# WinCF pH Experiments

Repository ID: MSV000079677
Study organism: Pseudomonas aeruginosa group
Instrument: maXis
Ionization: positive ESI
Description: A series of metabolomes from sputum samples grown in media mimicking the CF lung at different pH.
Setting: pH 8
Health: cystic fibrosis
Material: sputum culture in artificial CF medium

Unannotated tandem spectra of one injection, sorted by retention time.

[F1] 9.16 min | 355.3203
strong (>30%): 184.0725 264.2672 95.0804
medium (5-30%): 124.9968 155.1254 265.2705 149.0922 148.0890 83.0818 99.0645 185.0745 128.0833 109.1046 231.9148

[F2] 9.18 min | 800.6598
strong (>30%): 184.0731
medium (5-30%): 602.5861 264.2690 620.5990 603.5920 590.5902 265.2733 252.2708 621.6012 185.0737 782.6488 283.9975 356.3526 661.6097

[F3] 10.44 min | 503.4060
strong (>30%): 501.4254 501.3842 503.4029 501.5192 459.3120 500.5241 461.3805 111.1110 121.1053 281.0313 199.1479 220.1198 466.4969 93.0640

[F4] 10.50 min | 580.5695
strong (>30%): 264.2677 536.5812 298.3106 537.5776
medium (5-30%): 250.2538 278.2782 124.0881 252.2724 266.2738 282.2827 578.6573 547.5049 229.1173 256.2618

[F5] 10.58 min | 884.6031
strong (>30%): 884.6054
medium (5-30%): 604.5261 284.0008 605.5443 538.5446 134.0912 104.1150 184.0717 508.5247 589.2275 820.5678 305.9926 784.5857 882.7087

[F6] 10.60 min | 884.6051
strong (>30%): 884.6081
medium (5-30%): 184.0705 880.4560 193.1296 125.0218 171.1361 377.2655 124.0857 476.2947 714.9207 227.2066 577.5218 283.9930 854.5961

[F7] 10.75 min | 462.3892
strong (>30%): 242.2876 460.3430 88.0775 135.1473 199.0859 402.3747 415.3407 125.1282 123.0864 123.1239 179.1534 439.1861 157.1044 420.3439

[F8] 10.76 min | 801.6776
strong (>30%): 184.0715
medium (5-30%): 662.6116 661.6089 799.4773 185.0730 333.2253 87.8929 586.5229 660.5530 753.5724 162.9532 361.2713 164.0059 185.0953

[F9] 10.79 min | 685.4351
strong (>30%): 685.4376
medium (5-30%): 554.3417 682.7231 683.3583 271.1574 323.1973 683.4431 86.0947 585.4615 683.5998 254.2766 398.1526 97.0978 317.2003

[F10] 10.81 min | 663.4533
strong (>30%): 264.2681 551.3229 495.2636 265.2728 607.3967
medium (5-30%): 363.1690 661.4942 660.6418 608.3914 496.2728 136.0851 439.2010 252.2668 521.4515

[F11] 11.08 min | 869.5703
strong (>30%): 207.1233
medium (5-30%): 165.1122 523.5390 208.1151 207.0890 150.0609 124.0867 204.1165 149.0728 209.1062 203.1315 210.1003 147.0529 277.2563

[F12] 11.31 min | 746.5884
strong (>30%): 184.0721 605.5472 603.5355
medium (5-30%): 604.5350 606.5512 308.2994 743.6059 709.3802 83.0582 81.0665 111.1112 104.1071 306.2505 86.0921

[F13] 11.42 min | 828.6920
strong (>30%): 184.0731 630.6097 648.6271 264.2671
medium (5-30%): 166.0957 292.3069 810.6729 165.1110 618.6161 811.6773 619.6182 649.6376 164.0823 222.0473

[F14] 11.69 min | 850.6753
strong (>30%): 850.6785 184.0723
medium (5-30%): 165.1183 227.1990 847.6335 412.7747 847.7190 274.1779 185.0775 351.2708 445.1157 431.0906 223.0622 282.0475

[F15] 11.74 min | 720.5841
strong (>30%): 184.0717
medium (5-30%): 577.5182 717.5976 185.0937 269.2878 99.0920 265.2655 717.5582 155.0360 308.3025 155.2019 336.3428 249.1325 78.9858

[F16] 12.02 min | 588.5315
strong (>30%): 588.5366
medium (5-30%): 586.5826 585.6081 107.0852 143.0809 165.1045 101.0688 217.1133 497.4426 554.5353 323.3102 283.2562 459.3294 372.2277

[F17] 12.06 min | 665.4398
strong (>30%): 264.2666 265.2681 495.2631
medium (5-30%): 282.2800 252.2702 663.7545 607.3883 247.2524 311.2840 629.6080 300.3430 630.6231 207.1220 165.0836

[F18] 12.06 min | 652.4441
strong (>30%): 264.2658 551.3278 282.2755 439.1961 607.3799
medium (5-30%): 495.2629 650.6469 552.3275 496.2611 265.2680 616.5903 652.4379 608.3917 326.3047

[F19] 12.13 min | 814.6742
strong (>30%): 184.0718 264.2679 616.6019 634.6117
medium (5-30%): 617.5986 618.6102 265.2716 635.6050 796.6682 605.6013 252.2686 812.6196 282.2800 104.1049

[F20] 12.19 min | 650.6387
strong (>30%): 264.2680
medium (5-30%): 265.2696 282.2777 252.2636 284.2905 147.1129 86.0963 279.1591 634.6224 648.5336 81.0663 365.1318 647.4479 205.1050

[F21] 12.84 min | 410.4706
strong (>30%): 410.4716
medium (5-30%): 184.0724 165.1307 187.1951 228.2664 377.3464 109.0984 158.1541 84.0795 242.2823 408.4036 101.0686 214.1189 95.0791
